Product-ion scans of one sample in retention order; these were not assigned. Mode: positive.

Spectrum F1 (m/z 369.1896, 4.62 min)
    118.0973/15
    126.1373/10
    127.0746/10
    130.0796/9
    167.1085/9
    178.9992/12
    193.1201/10
    200.0778/10
    201.1676/9
    222.0952/9
    225.0948/9
    238.0638/10
    251.0448/110
    252.0504/17
    262.1120/10
    265.0266/10
    265.1464/9
    277.2220/11
    283.0896/15
    307.2755/9
    330.1255/10
    335.2290/11
    357.6871/12
    358.1577/10
    366.1379/21
    367.1402/61
    367.2098/14
    369.1870/999

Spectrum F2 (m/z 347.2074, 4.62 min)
    101.0616/80
    105.0310/87
    111.0419/164
    129.0559/73
    129.0901/999
    130.0931/140
    141.0898/101
    147.1132/73
    160.1108/80
    163.0779/87
    172.1084/91
    175.0315/77
    175.1131/73
    179.0976/80
    184.1130/98
    189.1074/73
    201.1115/447
    202.1077/77
    212.0430/73
    229.1306/84
    251.1289/94
    269.1922/77
    273.1663/419
    295.2250/171
    310.1960/84
    311.2157/77
    329.1913/168
    330.1966/150

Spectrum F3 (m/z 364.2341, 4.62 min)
    101.0572/182
    129.0888/999
    130.0923/109
    135.1206/100
    152.0586/109
    153.0263/100
    153.0682/117
    163.0723/104
    164.0787/126
    169.0859/135
    177.0951/104
    201.1099/452
    205.0863/165
    217.0693/100
    226.0892/135
    251.0450/269
    263.0431/109
    265.1143/104
    269.0605/130
    273.1680/339
    274.1732/169
    283.1469/109
    329.1907/334
    330.1905/104
    347.2030/217
    348.1965/130
    353.1967/109
    362.2588/122

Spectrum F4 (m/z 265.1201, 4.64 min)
    101.0587/16
    111.0412/25
    116.0559/10
    123.0092/25
    129.0202/20
    141.0208/25
    147.0312/27
    159.0329/24
    165.0402/16
    166.9994/23
    185.0118/47
    186.0131/10
    193.0633/14
    201.1097/18
    203.0202/67
    203.0642/9
    207.0167/10
    221.0297/20
    223.0958/11
    229.0895/113
    230.0928/16
    231.0934/10
    239.0556/12
    257.0686/67
    258.0694/15
    259.0887/11
    261.0571/10
    265.1188/999

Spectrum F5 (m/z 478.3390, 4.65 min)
    101.0617/93
    107.0721/51
    111.0421/137
    112.0457/156
    123.0725/56
    131.0815/59
    167.1088/54
    176.0747/59
    185.1071/95
    201.1114/176
    202.1168/137
    203.1134/73
    203.1492/54
    205.1205/64
    216.0658/56
    229.0885/68
    257.1615/76
    264.2310/56
    265.1228/73
    316.2803/76
    402.2149/161
    403.2227/254
    404.2207/271
    474.2704/68
    475.2813/999
    476.1714/78
    476.2831/645
    478.3331/200

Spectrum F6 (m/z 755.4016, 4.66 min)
    229.0902/135
    265.1189/999
    266.1198/78
    273.1681/35
    457.1720/58
    510.2586/686
    510.7598/357
    511.2596/145
    511.7631/35

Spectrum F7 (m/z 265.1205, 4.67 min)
    105.0308/10
    111.0430/16
    123.0107/14
    129.0221/56
    129.0522/14
    139.0035/15
    141.0207/13
    145.0563/10
    145.0970/11
    147.0310/14
    166.9995/20
    168.0482/10
    183.0598/10
    185.0107/48
    202.0671/19
    203.0204/47
    205.0330/13
    213.0762/13
    221.0312/30
    229.0895/131
    229.1788/10
    230.0929/21
    231.0921/11
    249.1451/13
    250.1084/10
    257.0680/77
    258.0723/15
    265.1187/999

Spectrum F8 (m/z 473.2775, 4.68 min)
    101.0580/61
    111.0440/109
    117.0024/20
    129.0553/59
    132.1033/23
    183.0997/35
    195.1063/20
    201.1106/233
    255.1585/55
    256.1457/20
    257.1407/46
    261.1130/44
    265.1244/22
    273.1699/76
    274.1731/22
    275.0860/24
    297.0669/35
    319.1894/23
    337.1671/24
    345.2057/24
    365.2014/29
    377.1671/22
    400.1921/28
    401.2179/264
    402.2203/68
    456.2374/21
    471.3045/24
    473.2736/999

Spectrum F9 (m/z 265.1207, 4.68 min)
    89.0383/59
    95.0845/62
    107.0433/65
    109.1002/62
    111.0394/65
    123.0792/59
    135.0791/68
    146.1046/59
    151.0213/70
    167.0033/59
    179.0006/59
    185.0099/84
    187.0273/107
    192.1407/65
    202.0626/56
    203.0210/59
    220.0822/73
    221.0250/96
    228.0847/59
    229.0949/228
    247.1352/110
    247.1715/62
    257.0679/138
    258.0786/59
    263.0626/59
    263.1510/93
    263.2561/76
    265.1190/999

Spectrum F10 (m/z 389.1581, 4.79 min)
    105.0353/18
    107.0867/14
    111.0416/12
    113.0979/12
    141.1158/17
    149.0229/15
    149.0560/13
    150.9821/12
    158.0872/13
    177.0902/32
    178.1240/13
    193.0456/13
    201.1254/12
    201.1451/12
    215.1609/13
    217.0811/12
    232.1167/13
    243.1553/13
    258.1073/12
    273.0269/135
    273.1537/13
    290.1516/17
    314.6660/13
    329.1834/13
    333.2540/18
    371.2050/14
    387.1757/81
    389.1555/999

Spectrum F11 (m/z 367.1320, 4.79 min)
    105.0317/86
    177.0896/152
    178.0937/36
    245.1391/39
    251.0450/312
    252.0484/51
    349.1617/88
    350.1742/39
    365.1339/999
    365.2294/45

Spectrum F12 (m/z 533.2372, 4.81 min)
    101.0593/69
    129.0576/47
    133.0648/44
    143.1034/44
    151.1092/45
    191.1003/45
    205.0892/51
    217.1393/51
    229.1367/42
    233.0787/56
    245.1372/42
    256.0894/42
    275.0496/45
    289.1427/74
    332.1841/45
    337.1031/109
    340.0657/51
    341.1285/54
    349.1730/47
    355.2141/42
    356.2021/42
    366.1175/49
    373.2215/69
    387.2318/60
    497.3066/60
    515.3173/87
    531.3729/65
    533.2350/999

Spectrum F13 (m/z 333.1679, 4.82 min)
    105.0320/261
    113.0873/56
    137.0968/59
    149.0582/999
    150.0633/151
    165.1230/56
    167.0677/51
    168.0818/69
    189.0911/59
    215.1083/64
    223.0985/59
    236.0873/100
    237.0771/59
    243.1119/74
    247.0897/59
    255.9750/54
    261.2245/56
    271.1464/72
    277.2184/90
    279.2763/64
    281.2700/54
    289.2447/54
    316.2856/179
    324.1528/72
    331.0654/56
    331.1538/82
    331.1876/113
    333.1649/325

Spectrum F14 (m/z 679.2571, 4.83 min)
    107.0865/63
    137.0991/66
    143.0686/118
    151.1116/63
    179.0897/66
    211.1408/69
    220.0261/69
    257.0639/66
    288.2868/195
    317.2012/66
    329.0211/66
    335.1221/66
    335.2157/366
    336.2204/184
    337.1039/682
    337.2335/77
    338.1051/127
    365.1342/999
    366.1352/366
    367.1834/63
    378.2991/77
    389.1099/63
    393.2560/63
    400.1045/72
    445.2461/66
    459.2642/77
    487.2459/69
    525.3034/63

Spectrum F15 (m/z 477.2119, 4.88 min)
    111.0835/64
    119.0867/97
    124.9966/67
    145.0994/67
    167.1114/64
    202.8347/76
    203.0301/64
    219.1363/76
    223.0889/73
    243.1087/79
    266.0893/61
    273.1799/61
    287.1588/64
    291.1887/61
    297.0806/67
    319.1821/64
    329.1508/67
    371.2058/73
    378.2139/82
    392.1352/67
    417.1761/67
    430.1066/70
    442.2891/97
    444.2774/64
    456.9465/67
    461.2234/64
    475.2922/82
    477.2074/999

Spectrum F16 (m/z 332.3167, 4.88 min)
    95.0825/50
    105.0309/254
    120.9172/52
    121.0955/60
    136.0735/155
    149.0579/999
    150.0627/123
    173.1193/152
    181.1174/55
    185.1152/52
    201.1140/55
    211.0945/58
    214.0046/52
    261.2129/58
    263.2245/58
    269.2215/52
    270.2785/87
    279.2272/84
    289.1635/66
    294.2126/58
    297.1732/71
    297.2076/55
    298.2709/52
    301.7248/55
    326.1459/55
    330.2227/55
    330.3110/66
    332.3140/939

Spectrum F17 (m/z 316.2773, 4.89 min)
    105.0324/205
    112.1189/43
    137.0921/45
    145.0970/43
    149.0578/999
    150.0612/197
    163.0779/58
    165.0923/39
    167.1114/45
    177.0891/285
    183.0974/41
    189.1594/45
    195.1006/43
    199.0190/52
    209.1156/63
    209.1549/48
    219.1010/43
    242.0776/47
    276.1486/48
    279.1929/123
    279.2263/60
    280.1963/45
    280.2592/74
    281.2611/69
    294.0591/39
    296.0432/39
    298.2741/123
    314.1700/41

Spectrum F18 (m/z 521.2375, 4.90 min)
    94.0713/42
    109.1100/46
    179.0045/44
    217.1481/50
    237.1627/44
    242.1394/50
    245.1402/54
    285.1375/46
    293.1971/48
    305.1583/48
    323.9916/48
    329.2121/46
    335.2202/46
    347.1622/48
    358.1797/56
    361.6573/50
    400.2037/46
    445.1578/44
    451.3340/46
    466.2754/48
    487.2931/143
    498.4913/50
    500.5047/64
    507.4933/77
    519.2507/50
    519.2894/58
    519.3289/81
    521.2331/999

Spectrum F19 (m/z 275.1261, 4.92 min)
    91.0511/45
    105.0319/43
    111.1149/49
    115.0514/43
    133.0637/43
    133.0991/45
    151.1091/51
    153.0263/43
    161.1301/41
    167.1371/45
    169.0807/59
    179.1082/43
    189.0883/47
    193.1256/59
    194.0883/49
    212.2357/51
    217.0806/87
    226.2520/77
    233.1506/85
    238.1834/59
    238.2517/102
    246.1405/55
    253.1137/45
    256.2619/335
    257.1881/41
    257.2560/45
    259.2103/41
    275.1243/999

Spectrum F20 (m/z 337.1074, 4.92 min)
    98.9716/18
    105.0349/35
    116.9958/18
    119.0802/21
    121.0977/19
    130.0592/18
    151.0432/18
    159.0610/24
    171.0485/23
    177.0932/18
    178.9939/18
    188.1299/18
    190.1094/18
    210.0847/18
    215.0266/29
    221.9619/19
    265.0848/25
    293.1019/18
    295.0349/18
    296.0330/18
    303.1631/18
    307.0943/21
    321.1971/25
    321.2312/18
    334.6805/21
    335.1805/33
    335.2173/131
    337.1026/999

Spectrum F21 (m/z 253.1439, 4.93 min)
    105.0311/408
    115.0742/999
    116.0783/60
    119.0867/63
    160.9900/66
    163.0738/282
    164.0801/69
    167.1422/57
    170.1449/63
    173.8106/60
    177.0893/771
    178.0963/66
    179.0950/60
    182.1570/84
    185.0232/60
    190.0847/72
    195.1728/57
    197.0062/72
    208.0953/66
    218.1926/60
    224.0937/63
    226.2626/60
    235.1798/60
    236.1993/81
    239.1232/66
    244.0861/78
    251.0587/105
    251.1643/84

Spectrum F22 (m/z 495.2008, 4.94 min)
    137.0619/33
    259.0926/999
    259.1432/35
    260.0952/197
    261.1046/64
    262.1102/46
    493.2660/44
    493.3133/45

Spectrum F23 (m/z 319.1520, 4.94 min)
    99.0824/63
    152.0760/71
    156.0440/63
    167.1063/65
    175.1184/68
    177.1007/82
    188.0454/90
    197.1172/123
    221.1126/74
    223.0859/74
    241.1011/79
    254.2442/71
    259.0941/115
    260.0928/98
    263.2495/112
    279.0448/76
    280.1541/96
    280.2648/106
    281.2593/98
    296.6970/65
    297.0587/76
    298.2733/104
    299.2806/98
    300.2886/104
    316.2823/150
    317.1819/139
    317.2857/265
    319.1497/999

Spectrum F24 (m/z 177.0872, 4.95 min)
    98.9725/208
    105.0323/831
    106.9888/59
    107.9502/56
    123.0446/253
    124.0449/65
    129.0211/53
    145.0141/76
    147.0363/59
    148.9904/59
    161.0960/76
    170.0483/65
    177.0898/999

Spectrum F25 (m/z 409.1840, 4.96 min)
    99.0428/67
    104.9962/64
    109.0623/67
    109.1039/71
    111.0793/64
    115.0407/93
    115.0727/71
    131.0474/103
    146.9999/64
    177.0910/74
    213.0517/67
    217.0822/250
    218.0899/71
    223.0711/71
    229.0464/64
    233.0384/74
    241.1598/64
    251.0364/64
    258.1072/87
    293.1462/77
    308.1859/74
    315.6790/93
    333.2019/87
    373.1044/77
    383.1948/74
    388.3218/71
    390.2007/80
    409.1814/999

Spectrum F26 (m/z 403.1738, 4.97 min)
    102.0530/20
    105.0329/108
    111.0441/38
    117.0603/19
    129.0556/54
    163.0713/69
    180.0354/17
    181.0826/19
    184.1076/18
    201.1131/68
    202.1089/34
    209.0371/17
    210.1078/17
    216.0395/19
    237.1046/17
    241.1103/18
    259.1687/21
    271.1038/17
    283.1536/18
    303.0869/19
    309.1115/20
    342.7018/20
    383.3115/23
    386.1934/19
    387.2007/70
    401.1111/18
    401.2147/50
    403.1715/999

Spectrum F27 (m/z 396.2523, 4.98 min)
    92.0632/60
    105.0323/325
    105.0675/63
    106.0366/57
    111.0440/60
    128.9822/63
    163.0742/999
    164.0753/115
    177.0884/101
    178.0907/60
    181.0826/60
    195.1223/106
    201.1099/150
    208.1642/60
    209.1061/60
    209.1521/68
    225.2201/63
    229.1487/63
    234.1170/68
    236.1718/60
    259.1529/172
    274.2324/60
    282.1723/71
    298.2716/98
    298.3053/71
    356.1696/65
    394.2759/68
    396.2474/117

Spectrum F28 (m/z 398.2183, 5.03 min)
    105.0326/252
    123.0449/33
    127.1419/35
    150.9944/33
    163.0738/58
    169.0860/44
    177.0901/999
    178.0930/129
    179.0882/36
    189.0966/36
    193.2003/33
    195.1075/46
    201.1154/33
    241.1320/35
    249.1454/42
    255.1581/35
    259.1520/191
    281.1833/35
    293.1626/41
    306.1337/47
    339.2218/33
    345.2477/36
    359.1740/41
    359.2532/35
    363.1798/480
    364.1809/159
    365.1846/44
    382.2653/36

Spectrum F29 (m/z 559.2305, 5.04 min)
    111.0450/93
    121.0584/61
    143.1069/40
    181.0265/47
    203.0557/40
    237.1414/42
    238.0056/42
    239.1818/40
    245.1405/44
    255.1581/40
    261.1062/61
    262.1146/68
    263.0625/44
    285.1176/56
    287.1623/42
    320.1765/42
    337.1000/74
    355.1949/42
    365.1310/61
    369.2453/42
    397.2266/54
    477.2461/44
    495.2521/100
    509.3550/51
    521.3342/65
    522.3413/40
    541.3465/40
    559.2267/999

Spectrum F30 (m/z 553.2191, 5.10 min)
    108.0825/292
    117.0686/487
    127.1105/292
    131.0863/414
    173.0967/487
    173.1333/366
    189.0474/305
    227.1638/305
    233.1517/999
    234.1589/670
    265.1303/317
    295.1903/292
    312.2233/329
    336.0873/329
    399.2380/426
    422.1901/292
    473.2352/536
    474.2392/658
    495.2194/390
    526.9727/341
    539.9954/317
    540.4991/317
    540.7580/292
    550.3695/755
    550.4028/426
    551.1985/353
    551.3283/621
    551.3739/353

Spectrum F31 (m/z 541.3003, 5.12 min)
    95.0883/75
    109.1011/97
    115.0514/78
    123.0792/64
    125.0967/67
    127.0724/67
    157.0839/64
    157.1163/67
    209.1536/67
    246.0065/72
    259.1560/75
    293.2654/67
    329.1185/64
    359.2230/75
    362.1378/64
    375.0040/64
    394.1655/78
    399.0712/70
    467.7923/72
    469.3286/67
    489.4857/114
    498.4911/100
    507.4973/67
    509.9878/75
    516.2793/70
    539.2194/75
    539.3250/106
    541.2967/999

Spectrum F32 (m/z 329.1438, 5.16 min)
    95.0851/54
    97.0624/48
    105.0332/55
    109.1008/81
    111.0408/57
    119.0839/50
    121.1029/88
    135.1152/175
    149.0581/160
    149.1322/57
    153.1256/86
    191.1789/631
    203.0179/44
    209.1897/81
    217.1045/44
    241.0857/44
    257.0678/100
    265.1203/59
    268.2643/283
    269.2684/110
    275.0779/130
    275.2026/67
    277.2152/55
    295.2248/48
    297.2404/82
    315.1207/50
    327.3320/51
    329.1408/999

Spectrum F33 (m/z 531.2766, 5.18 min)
    107.0843/32
    117.0689/41
    119.0847/999
    120.0876/113
    133.0645/115
    243.1020/50
    261.1119/43
    263.1263/208
    264.1300/49
    307.1174/39
    397.2001/92
    401.2217/37
    411.1788/43
    531.2731/292

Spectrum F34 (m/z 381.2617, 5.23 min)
    105.0336/91
    106.0384/97
    151.0946/39
    151.9904/43
    163.1440/55
    177.0391/39
    177.0920/69
    179.0925/41
    185.1073/43
    191.1747/39
    217.1427/55
    225.0622/53
    233.1843/39
    236.1751/47
    237.1508/41
    239.8958/39
    271.1892/41
    273.1729/43
    339.0169/41
    346.2371/41
    361.2333/71
    377.1016/47
    378.1955/43
    379.1095/36
    379.2006/132
    381.2597/999

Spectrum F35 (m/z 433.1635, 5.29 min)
    105.0321/81
    107.0844/85
    129.0500/85
    137.0898/120
    163.0728/81
    180.1422/77
    195.0340/81
    203.0670/81
    207.1443/89
    221.1127/89
    226.0821/89
    229.1578/81
    243.1011/170
    246.1188/81
    305.1396/81
    307.0805/81
    319.1396/81
    322.1193/93
    333.1669/105
    336.6670/89
    349.6636/101
    377.0897/85
    379.2548/81
    397.2226/93
    399.2460/170
    414.2374/93
    429.2908/81
    433.1599/999

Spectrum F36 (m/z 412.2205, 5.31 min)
    105.0318/140
    111.0439/31
    123.0425/33
    177.0901/999
    178.0932/92
    195.0998/31
    201.1102/77
    273.1680/113
    377.1954/80

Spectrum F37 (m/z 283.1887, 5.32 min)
    95.0844/36
    105.0695/34
    114.0959/31
    120.9337/30
    121.1029/39
    133.0992/36
    135.1150/41
    151.0090/38
    151.0505/36
    168.1436/34
    177.1633/31
    181.1496/30
    195.0812/38
    207.0900/36
    211.1957/31
    223.1483/38
    240.1667/31
    247.2491/39
    252.2682/133
    252.3110/39
    259.0440/33
    264.2597/58
    264.2957/38
    265.1821/39
    267.0502/31
    279.0737/42
    281.0233/31
    283.1865/999

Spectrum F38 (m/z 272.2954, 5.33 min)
    110.1050/36
    111.0437/45
    120.0847/36
    123.1145/39
    159.1187/45
    194.9397/51
    201.1078/60
    202.1169/41
    211.0628/38
    211.1997/39
    217.1953/38
    225.0710/56
    232.1651/41
    237.1792/62
    249.0342/38
    255.2343/54
    270.0770/36
    270.3130/330
    272.2934/999

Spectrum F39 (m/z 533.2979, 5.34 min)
    101.0579/69
    111.0422/194
    115.0747/514
    129.0545/41
    183.0987/31
    201.1099/137
    273.1685/969
    274.1694/138
    283.1817/58
    315.1791/999
    316.1819/195
    317.1833/52
    333.1895/37
    373.1775/31
    401.2166/883
    402.2180/127
    403.2202/34
    443.2250/71
    473.2735/213
    474.2763/55
    490.2876/33
    515.2817/170
    516.2884/114
    531.3599/40
    533.3019/33

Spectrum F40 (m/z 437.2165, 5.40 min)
    104.0707/9
    105.0325/9
    120.0564/5
    177.0893/10
    334.0922/5
    417.0858/8
    417.2377/6
    434.2157/5
    435.1475/6
    437.2135/999

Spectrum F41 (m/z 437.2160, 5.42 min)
    98.8767/49
    132.0805/34
    149.0582/36
    163.0196/39
    177.0899/42
    180.8875/34
    213.1128/39
    227.1249/38
    267.0503/34
    273.1698/52
    277.2137/36
    292.6870/38
    302.1050/46
    311.2265/36
    313.1550/36
    314.1585/41
    318.1637/41
    330.1510/39
    334.0894/39
    341.1103/38
    356.1024/52
    399.0799/54
    408.2946/39
    417.0858/62
    434.1920/47
    435.1840/49
    435.2675/56
    437.2142/999

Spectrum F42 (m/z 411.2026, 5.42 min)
    101.0565/51
    105.0333/209
    111.0422/125
    121.0263/130
    129.0534/97
    177.0893/999
    178.0930/133
    193.0846/330
    194.0899/63
    195.1035/40
    201.1121/258
    201.1484/42
    202.1171/60
    217.0836/67
    243.1089/42
    251.0483/46
    273.1691/608
    274.1688/104
    304.1160/40
    321.1320/110
    352.1404/42
    377.1936/135
    377.2684/49
    379.2809/51
    388.2769/54
    393.1933/63
    395.2046/59
    396.2003/51

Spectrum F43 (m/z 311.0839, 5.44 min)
    91.0595/97
    105.0303/121
    109.1039/87
    115.0557/73
    121.0628/76
    135.0814/73
    135.1184/90
    137.0930/139
    141.1064/97
    149.1289/80
    153.1307/142
    158.9960/87
    161.1365/80
    162.9409/73
    163.0745/97
    169.1196/104
    171.1020/73
    183.0545/94
    183.1406/73
    211.1329/73
    217.0713/83
    235.0489/128
    251.0527/73
    253.1329/83
    276.1422/73
    279.2266/80
    293.2073/392
    311.0813/999

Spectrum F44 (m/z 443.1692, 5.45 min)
    101.0793/35
    105.0370/39
    117.0669/41
    123.0814/44
    131.0953/35
    145.1019/35
    175.0117/39
    177.0894/53
    179.1031/41
    189.1267/44
    243.1554/42
    257.9924/44
    274.1207/48
    287.1186/44
    287.1455/42
    311.1774/37
    318.1602/41
    337.1976/66
    354.8167/39
    355.2124/39
    361.2227/39
    373.2269/119
    390.2755/37
    391.2315/37
    411.3212/39
    414.2861/39
    441.2113/37
    443.1665/999

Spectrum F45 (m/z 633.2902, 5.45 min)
    107.0860/58
    129.0523/48
    129.0975/52
    195.0980/48
    263.2413/52
    281.2432/151
    282.2458/73
    284.1818/48
    289.1391/475
    290.1462/118
    296.8342/52
    299.2580/64
    301.1968/48
    320.1850/68
    321.1353/48
    337.1031/282
    338.1104/83
    339.2439/108
    363.6946/56
    365.1344/817
    366.1412/195
    397.1277/58
    534.2084/48
    574.3433/48
    617.4425/48
    630.4736/62
    631.3796/75
    633.2919/999

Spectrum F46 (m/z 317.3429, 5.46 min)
    93.0656/34
    97.0644/47
    105.0322/279
    106.0353/86
    110.1051/34
    111.1171/33
    141.0892/45
    141.1656/35
    149.0586/999
    150.0612/259
    161.1346/35
    165.1083/34
    167.1141/34
    167.1410/50
    177.0909/215
    182.1196/35
    193.1565/35
    195.0536/34
    203.0359/35
    206.1727/34
    214.1647/38
    245.2258/173
    253.2542/42
    263.2380/103
    263.2722/35
    277.2170/35
    281.2476/74
    295.6947/37

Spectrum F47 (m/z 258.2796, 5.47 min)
    95.0844/23
    97.0271/26
    105.0369/32
    105.0675/24
    125.0923/21
    141.0969/26
    143.1042/21
    143.9379/29
    149.0608/32
    149.1337/22
    160.1360/21
    161.0910/21
    163.0744/67
    164.0747/21
    184.0699/22
    185.1585/22
    189.1192/28
    205.1604/24
    207.1451/28
    208.1183/24
    214.0221/23
    221.1836/28
    235.0519/23
    237.1230/24
    240.0958/24
    240.2692/55
    241.1011/22
    258.2774/999

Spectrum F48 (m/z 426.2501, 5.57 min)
    105.0321/139
    106.0404/66
    111.0461/55
    119.0474/228
    177.0901/627
    178.0929/82
    191.1056/999
    192.1073/176
    193.1096/73
    195.1019/84
    201.1043/84
    202.1161/62
    209.1131/66
    215.1256/128
    233.0777/87
    273.1688/132
    274.1682/57
    287.1841/171
    298.2159/57
    311.2227/57
    320.2841/100
    323.1125/137
    341.1300/192
    364.1449/105
    391.2122/125
    392.2112/119
    407.2022/57
    423.2786/57

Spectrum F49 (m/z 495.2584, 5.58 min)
    118.9501/18
    119.0824/18
    125.0922/20
    127.1149/20
    133.0900/20
    137.0976/19
    143.1018/27
    151.0728/20
    183.1003/18
    201.1140/24
    210.1193/18
    231.1362/20
    233.1887/22
    241.0795/18
    245.0469/20
    261.1108/29
    267.1931/19
    293.1631/19
    303.1146/19
    337.1924/24
    381.1931/19
    401.2346/20
    440.3804/22
    459.3338/20
    463.3074/24
    488.2776/20
    493.2844/33
    495.2545/999

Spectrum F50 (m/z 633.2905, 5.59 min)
    105.0326/51
    105.0675/53
    112.0810/46
    146.1021/46
    174.9342/48
    177.0892/51
    184.0860/48
    197.0075/53
    199.1087/46
    201.1055/59
    227.1277/46
    231.1786/53
    235.1311/51
    257.1562/53
    268.2210/51
    300.1417/61
    317.1926/57
    337.1036/259
    338.1029/175
    365.2202/48
    379.2018/55
    389.2083/48
    401.1629/55
    503.2306/55
    611.3215/51
    615.3146/63
    631.3586/65
    633.2856/999

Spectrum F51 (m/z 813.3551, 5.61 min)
    91.0568/87
    93.0655/126
    109.0976/80
    117.0668/122
    119.0839/154
    125.0944/80
    135.0789/101
    137.0967/122
    155.0847/80
    164.0720/91
    195.1200/136
    197.1339/122
    251.1804/157
    305.1637/101
    338.1042/84
    373.2233/84
    390.6562/101
    417.1820/105
    419.2617/108
    504.1451/98
    517.7481/91
    573.2735/105
    600.9641/84
    609.3267/87
    633.2715/112
    727.0438/91
    811.4687/87
    813.3508/999

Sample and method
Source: Homo sapiens
MS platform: maXis
Material: skin swab
Dataset: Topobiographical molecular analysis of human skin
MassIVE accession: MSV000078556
